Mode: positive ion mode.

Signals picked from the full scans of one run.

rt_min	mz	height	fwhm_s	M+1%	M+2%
2.54	722.385	8.8e3	2	-	-
2.54	542.794	7.3e3	2	-	-
2.54	512.245	6.1e3	2	79	-
2.54	630.881	5.5e3	2	80	-
2.54	723.053	4.8e3	2	-	-
2.54	354.478	4.7e3	2	-	-
2.54	551.775	4.6e3	2	-	-
2.54	594.799	4.5e3	2	-	-
2.54	364.699	4.3e3	2	-	-
2.54	407.487	1.7e4	2	47	-
2.54	407.739	1.5e4	2	-	-
2.54	397.208	1.0e4	2	-	-
2.54	263.138	9.1e3	3	-	-
2.54	542.977	7.4e3	2	-	-
2.54	519.239	5.3e3	2	86	-
2.54	166.085	4.3e3	6	-	-
2.55	402.271	1.8e4	2	-	-
2.55	320.668	8.1e3	2	-	-
2.55	130.159	5.2e3	3	-	-
2.55	624.370	5.0e3	2	-	-
2.55	173.128	4.9e3	3	-	-
2.56	602.385	1.7e4	2	-	-
2.56	486.263	1.6e4	2	-	-
2.56	486.012	1.4e4	1	-	-
2.56	201.123	6.2e3	4	-	-
2.56	648.011	5.7e3	2	-	-
2.56	375.668	4.9e3	2	-	-
2.56	648.338	4.8e3	4	-	-
2.56	301.188	7.7e3	1	-	-
2.56	365.155	7.2e3	2	-	-
2.56	416.728	4.7e3	3	-	-
2.56	315.203	4.5e3	2	-	-
2.57	419.233	9.2e3	3	73	-
2.57	424.906	4.6e3	2	-	-
2.57	461.925	4.5e3	2	-	-
2.57	528.950	4.4e3	2	122	-
2.57	476.560	1.5e4	2	-	-
2.57	464.909	8.1e3	2	45	-
2.57	601.825	7.6e3	2	-	-
2.57	543.320	7.2e3	4	-	-
2.57	601.577	7.0e3	2	80	-
2.57	543.967	5.6e3	2	-	-
2.57	547.277	5.2e3	2	-	-
2.57	477.222	5.1e3	2	-	-
2.57	611.302	5.0e3	3	-	-
2.57	495.602	4.9e3	2	80	-
2.57	459.270	4.3e3	5	-	-
2.58	391.190	8.3e3	3	-	-
2.58	400.200	6.3e3	2	-	-
2.58	503.293	6.2e3	3	-	-
2.58	467.253	6.0e3	2	-	-
2.58	377.548	5.8e3	2	-	-
2.58	638.323	5.4e3	2	-	-
2.58	664.309	5.3e3	3	-	-
2.58	483.787	4.9e3	2	70	-
2.58	236.999	4.9e3	6	-	-
2.58	547.771	4.6e3	2	-	-
2.58	343.208	1.2e4	2	-	-
2.58	408.224	1.2e4	2	-	-
2.58	425.895	1.1e4	1	63	-
2.58	526.292	6.2e3	2	-	-
2.58	514.303	5.7e3	2	56	-
2.58	272.933	5.6e3	4	-	-
2.58	527.247	5.3e3	1	-	-
2.58	351.838	4.1e3	2	-	-
2.59	545.289	1.7e4	2	23	-
2.59	285.134	5.7e3	2	-	-
2.59	469.592	5.7e3	2	78	-
2.59	427.196	5.2e3	2	-	-
2.59	246.170	7.6e3	2	-	-
2.59	538.623	6.2e3	2	-	-
2.59	558.566	6.1e3	2	-	-
2.59	292.129	5.9e3	3	-	-
2.59	660.343	5.9e3	1	48	-
2.59	363.161	5.1e3	2	-	-
2.59	554.288	4.9e3	2	-	-
2.59	557.582	4.9e3	2	82	-
2.59	627.317	4.3e3	2	73	-
2.60	438.966	1.9e4	2	57	-
2.60	439.220	1.8e4	3	-	-
2.60	857.944	1.5e4	2	80	-
2.60	456.233	1.5e4	2	-	-
2.60	858.440	1.4e4	3	-	-
2.60	584.949	1.4e4	2	97	-
2.60	674.364	5.9e3	3	-	-
2.60	552.265	5.0e3	11	-	-
2.60	472.278	4.1e3	6	-	-
2.60	709.938	2.7e4	2	-	-
2.60	710.079	2.5e4	2	-	-
2.60	828.260	1.6e4	2	-	-
2.60	439.214	1.4e4	3	28	-
2.60	642.849	1.3e4	3	70	-
2.60	710.367	1.2e4	2	-	-
2.60	448.192	9.7e3	3	89	-
2.60	302.189	9.7e3	2	30	-
2.60	828.592	8.1e3	2	-	-
2.60	621.323	8.0e3	3	-	-
2.60	709.651	7.5e3	2	-	-
2.60	621.442	7.0e3	2	-	-
2.60	531.349	5.7e3	2	-	-
2.60	441.553	5.5e3	3	-	-
2.60	993.504	5.4e3	2	-	-
2.60	434.978	5.3e3	2	-	-
2.60	665.340	4.4e3	2	-	-
2.60	324.184	4.4e3	2	-	-
2.60	579.632	4.4e3	2	-	-
2.61	428.905	2.0e4	3	76	-
2.61	709.795	1.9e4	2	-	-
2.61	710.221	1.7e4	2	-	-
2.61	828.086	1.6e4	2	79	-
2.61	434.484	9.3e3	2	-	-
2.61	402.471	7.0e3	2	-	-
2.61	710.506	6.3e3	3	-	-
2.61	827.753	5.2e3	2	-	-
2.61	993.699	5.0e3	3	-	-
2.61	579.308	4.7e3	2	-	-
2.61	548.267	4.6e3	6	51	-
2.61	621.572	4.5e3	3	-	-
2.61	671.775	4.2e3	2	81	-
2.61	448.186	1.2e4	3	70	-
2.61	403.533	7.5e3	2	-	-
2.61	536.289	5.1e3	4	-	-
2.61	376.707	4.9e3	2	-	-
2.61	410.835	4.7e3	2	-	-
2.61	512.612	4.4e3	3	99	-
2.62	557.280	1.8e4	2	23	-
2.62	443.750	1.3e4	3	-	-
2.62	444.261	7.8e3	3	53	-
2.62	328.218	6.8e3	3	-	-
2.62	745.416	5.8e3	2	-	-
2.62	489.290	5.3e3	5	-	-
2.62	583.645	4.7e3	2	-	-
2.62	326.529	4.1e3	2	-	-
2.62	437.990	7.5e3	2	-	-
2.62	397.175	4.5e3	3	-	-
2.63	456.644	9.4e3	2	-	-
2.63	457.047	8.6e3	1	-	-
2.63	570.805	6.7e3	3	-	-
2.63	570.555	5.7e3	2	87	-
2.63	336.202	4.5e3	1	50	-
2.64	308.174	1.0e4	2	-	-
2.64	733.846	7.0e3	2	68	-
2.64	493.271	5.2e3	2	-	-
2.64	363.213	4.7e3	2	40	-
2.64	483.941	4.3e3	2	-	-
2.64	374.219	4.1e3	3	-	-
2.64	480.723	4.9e3	2	-	-
2.64	281.449	4.4e3	2	-	-
2.64	320.185	4.4e3	2	50	-
2.64	126.990	4.3e3	37	-	-
2.64	320.823	4.2e3	2	-	-
2.65	461.752	2.3e4	3	68	-
2.65	350.113	1.3e4	2	34	-
2.65	423.278	9.8e3	2	-	-
2.65	460.238	8.1e3	1	56	-
2.65	466.758	5.4e3	2	-	-
2.65	421.667	5.0e3	3	-	-
2.65	599.287	1.1e4	2	58	-
2.65	399.858	9.4e3	2	61	-
2.65	561.311	6.2e3	4	93	-
2.65	433.222	5.4e3	3	57	-
2.65	324.137	5.3e3	2	-	-
2.65	604.809	4.5e3	3	-	-
2.65	540.750	4.3e3	1	-	-
2.65	173.127	4.2e3	2	-	-
2.66	449.939	2.3e4	3	73	-
2.66	609.323	9.8e3	1	-	-
2.66	674.402	6.8e3	3	73	-
2.66	488.264	6.6e3	2	-	-
2.66	360.211	6.4e3	3	-	-
2.66	374.549	6.3e3	5	62	-
2.66	218.148	4.9e3	3	-	-
2.67	371.228	2.7e4	2	20	-
2.67	494.271	1.4e4	2	33	-
2.67	389.244	1.3e4	2	-	-
2.67	494.020	1.3e4	2	57	-
2.67	519.764	8.6e3	2	-	-
2.67	658.351	8.5e3	3	80	-
2.67	544.782	5.6e3	3	-	-
2.67	673.342	5.4e3	2	-	-
2.67	685.655	5.1e3	3	80	-
2.67	236.999	4.8e3	3	-	-
2.67	318.196	4.2e3	2	-	-
2.67	658.357	8.0e3	2	86	-
2.67	438.722	7.4e3	3	63	-
2.67	446.263	7.1e3	3	-	-
2.67	401.223	4.9e3	3	-	-
2.67	417.235	4.4e3	2	-	-
2.67	257.975	4.2e3	10	-	-
2.68	585.827	8.1e3	3	-	-
2.68	464.002	7.9e3	2	-	-
2.68	526.292	5.2e3	2	-	-
2.68	463.747	8.3e3	2	67	-
2.68	500.276	8.0e3	2	-	-
2.68	499.778	5.2e3	2	-	-
2.68	231.907	5.2e3	8	-	-
2.68	427.261	5.1e3	3	-	-
2.69	272.183	2.0e4	2	-	-
2.69	465.256	1.0e4	2	74	-
2.69	409.215	9.5e3	2	48	-
2.69	690.361	6.1e3	3	54	-
2.69	419.249	5.6e3	3	-	-
2.69	382.232	4.4e3	3	-	-
2.69	411.725	4.2e3	2	-	-
2.69	552.698	1.5e4	2	-	-
2.69	552.899	1.1e4	2	-	-
2.69	552.498	9.8e3	2	-	-
2.69	690.616	8.4e3	2	-	-
2.69	544.290	7.8e3	4	-	-
2.69	617.366	5.8e3	2	-	-
2.69	272.936	5.5e3	6	-	-
2.69	419.244	4.9e3	2	-	-
2.69	430.305	4.5e3	2	-	-
2.70	147.091	1.2e4	4	-	-
2.70	632.321	1.0e4	2	45	-
2.70	544.284	8.0e3	3	-	-
2.70	383.729	6.0e3	2	41	-
2.70	350.207	4.7e3	3	-	-
2.70	778.388	4.3e3	3	-	-
2.70	683.358	1.6e4	2	-	-
2.70	408.761	1.5e4	2	-	-
2.70	684.023	9.7e3	2	-	-
2.70	777.883	9.4e3	2	-	-
2.70	948.469	8.1e3	2	-	-
2.70	948.713	7.4e3	2	-	-
2.70	758.574	6.0e3	1	-	-
2.70	777.634	5.8e3	1	134	-
2.70	553.097	5.5e3	2	-	-
2.70	541.282	5.4e3	2	76	-
2.70	419.465	5.0e3	2	-	-
2.70	558.947	4.9e3	2	-	-
2.70	477.256	4.8e3	2	-	-
2.70	948.961	4.6e3	2	-	-
2.70	522.505	4.5e3	1	-	-
2.70	330.203	4.5e3	3	-	-
2.70	413.243	4.3e3	3	-	-
2.70	407.184	4.2e3	3	-	-
2.71	485.914	1.6e4	2	69	-
2.71	758.972	1.4e4	2	-	-
2.71	758.775	1.3e4	2	-	-
2.71	759.175	1.2e4	2	-	-
2.71	461.011	9.4e3	2	-	-
2.71	423.248	7.3e3	3	44	-
2.71	392.215	6.1e3	1	-	-
2.71	518.771	5.6e3	1	-	-
2.71	546.279	5.5e3	3	-	-
2.71	493.290	4.8e3	4	51	-
2.71	374.878	4.8e3	3	-	-
2.71	560.695	1.1e4	3	-	-
2.71	461.271	1.1e4	2	34	-
2.71	560.290	1.1e4	3	-	-
2.71	728.359	9.2e3	2	-	-
2.71	465.923	7.6e3	2	96	-
2.71	343.232	6.4e3	2	-	-
2.71	494.865	5.2e3	2	-	-
2.71	218.148	4.6e3	2	-	-
2.71	506.272	4.3e3	3	-	-
2.72	402.745	1.8e4	2	43	-
2.72	700.363	1.6e4	2	43	-
2.72	560.491	1.3e4	3	-	-
2.72	560.297	1.2e4	3	-	-
2.72	700.114	1.1e4	2	116	-
2.72	511.758	7.6e3	1	-	-
2.72	749.367	5.9e3	2	-	-
2.72	340.682	5.4e3	1	-	-
2.72	645.831	5.1e3	2	97	-
2.72	421.716	4.7e3	2	-	-
2.72	177.949	4.4e3	3	-	-
2.72	516.307	2.3e4	2	50	-
2.72	517.304	1.3e4	2	28	-
2.72	452.882	9.5e3	2	-	-
2.72	339.912	7.4e3	2	-	-
2.72	526.771	6.8e3	2	-	-
2.72	698.364	6.7e3	3	85	-
2.72	453.208	6.7e3	2	-	-
2.72	573.305	5.9e3	2	55	-
2.72	495.264	5.2e3	2	-	-
2.72	371.534	4.3e3	2	-	-
2.72	512.008	4.2e3	1	-	-
2.73	511.079	1.8e4	2	-	-
2.73	578.802	1.7e4	2	53	-
2.73	526.523	6.9e3	2	53	-
2.73	614.636	6.5e3	2	-	-
2.73	320.724	6.0e3	2	-	-
2.73	386.730	5.7e3	2	-	-
2.73	549.278	5.6e3	3	-	-
2.73	340.163	5.2e3	2	-	-
2.73	638.594	2.5e4	2	-	-
2.73	909.461	2.2e4	2	79	-
2.73	638.340	2.0e4	2	107	-
2.73	511.284	1.5e4	2	-	-
2.73	510.876	1.5e4	2	-	-
2.73	606.647	1.4e4	2	90	-
2.73	394.873	1.2e4	1	-	-
2.73	579.299	1.2e4	2	-	-
2.73	928.437	1.1e4	2	108	-
2.73	613.973	1.1e4	2	-	-
2.73	920.456	1.0e4	2	96	-
2.73	694.385	1.0e4	2	-	-
2.73	620.304	1.0e4	2	-	-
2.73	395.216	9.3e3	2	-	-
2.73	639.091	9.0e3	2	-	-
2.73	631.946	6.8e3	2	-	-
2.73	474.462	6.6e3	2	-	-
2.73	591.809	5.7e3	2	-	-
2.73	648.075	5.4e3	2	-	-
2.73	850.785	4.9e3	2	139	-
2.73	518.663	4.9e3	1	-	-
2.73	479.282	4.3e3	2	-	-
2.73	334.142	4.2e3	1	-	-
2.74	511.275	1.5e4	2	-	-
2.74	440.499	1.1e4	2	-	-
2.74	453.546	1.0e4	2	60	-
2.74	474.213	8.5e3	3	-	-
2.74	476.886	7.6e3	2	69	-
2.74	478.486	7.1e3	2	-	-
2.74	684.361	6.6e3	5	-	-
2.74	413.888	6.5e3	2	-	-
2.74	530.311	6.5e3	3	58	-
2.74	683.868	6.5e3	3	-	-
2.74	548.262	6.5e3	2	-	-
2.74	510.298	6.4e3	2	-	-
2.74	682.350	5.7e3	4	-	-
2.74	364.649	5.5e3	2	-	-
2.74	278.471	4.5e3	2	-	-
2.74	695.847	1.3e4	2	73	-
2.74	618.308	1.2e4	2	116	-
2.74	417.192	9.4e3	2	39	-
2.74	484.923	9.4e3	2	-	-
2.74	690.347	9.4e3	3	-	-
2.74	447.569	7.9e3	2	69	-
2.74	795.437	7.4e3	2	47	-
2.74	317.443	7.2e3	2	-	-
2.74	478.240	6.7e3	2	-	-
2.74	467.667	6.6e3	2	63	-
2.74	428.176	6.4e3	2	-	-
2.74	464.239	6.4e3	3	94	-
2.74	401.203	6.4e3	2	-	-
2.74	492.765	6.3e3	3	-	-
2.74	824.410	5.3e3	1	-	-
2.74	700.307	5.2e3	1	-	-
2.74	849.438	4.7e3	2	-	-
2.74	464.674	4.3e3	2	-	-
2.75	304.793	2.5e4	2	41	-
2.75	437.712	2.5e4	2	-	-
2.75	448.699	1.9e4	2	49	-
2.75	351.700	1.6e4	1	54	-
2.75	475.659	1.4e4	2	-	-
2.75	695.855	1.2e4	3	76	-
2.75	538.781	1.1e4	3	34	-
2.75	912.357	7.8e3	2	-	-
2.75	896.389	5.5e3	2	-	-
2.75	447.261	5.5e3	4	-	-
2.75	544.318	4.9e3	4	54	-
2.75	504.010	4.8e3	2	-	-
2.75	289.463	4.3e3	2	-	-
2.75	263.138	2.4e4	2	-	-
2.75	599.386	2.3e4	3	36	-
2.75	415.251	1.4e4	2	-	-
2.75	538.529	1.1e4	2	62	-
2.75	300.199	9.7e3	2	46	-
2.75	480.515	8.1e3	2	-	-
2.75	599.806	8.0e3	2	-	-
2.75	584.933	7.6e3	2	112	-
2.75	360.234	6.2e3	2	-	-
2.75	349.144	5.7e3	1	-	-
2.75	447.013	5.6e3	1	-	-
2.75	378.165	4.2e3	3	-	-
2.76	433.276	7.2e3	2	-	-
2.76	390.875	7.0e3	1	-	-
2.76	655.835	5.1e3	2	-	-
2.76	461.270	4.3e3	1	-	-
2.76	624.289	2.1e4	2	32	-
2.76	331.620	1.0e4	2	-	-
2.76	526.066	9.8e3	2	-	-
2.76	343.128	8.0e3	2	-	-
2.76	419.716	7.8e3	2	-	-
2.76	525.666	6.4e3	2	-	-
2.76	538.290	6.3e3	3	-	-
2.76	656.837	6.3e3	2	97	-
2.76	659.339	5.3e3	3	-	-
2.76	373.279	4.4e3	2	-	-
2.77	456.240	1.2e4	2	-	-
2.77	445.261	1.2e4	3	42	-
2.77	456.488	1.1e4	2	-	-
2.77	558.949	1.0e4	2	-	-
2.77	525.869	9.2e3	2	-	-
2.77	680.359	8.2e3	2	-	-
2.77	419.465	7.9e3	2	45	-
2.77	657.088	7.0e3	2	-	-
2.77	446.263	6.1e3	3	-	-
2.77	356.690	5.3e3	2	-	-
2.77	656.847	5.3e3	3	-	-
2.78	793.444	1.9e4	2	42	-
2.78	416.202	1.7e4	2	49	-
2.78	583.314	1.6e4	2	100	-
2.78	248.220	1.6e4	2	-	-
2.78	437.989	1.0e4	2	-	-
2.78	738.367	7.1e3	2	-	-
2.78	593.323	6.2e3	2	-	-
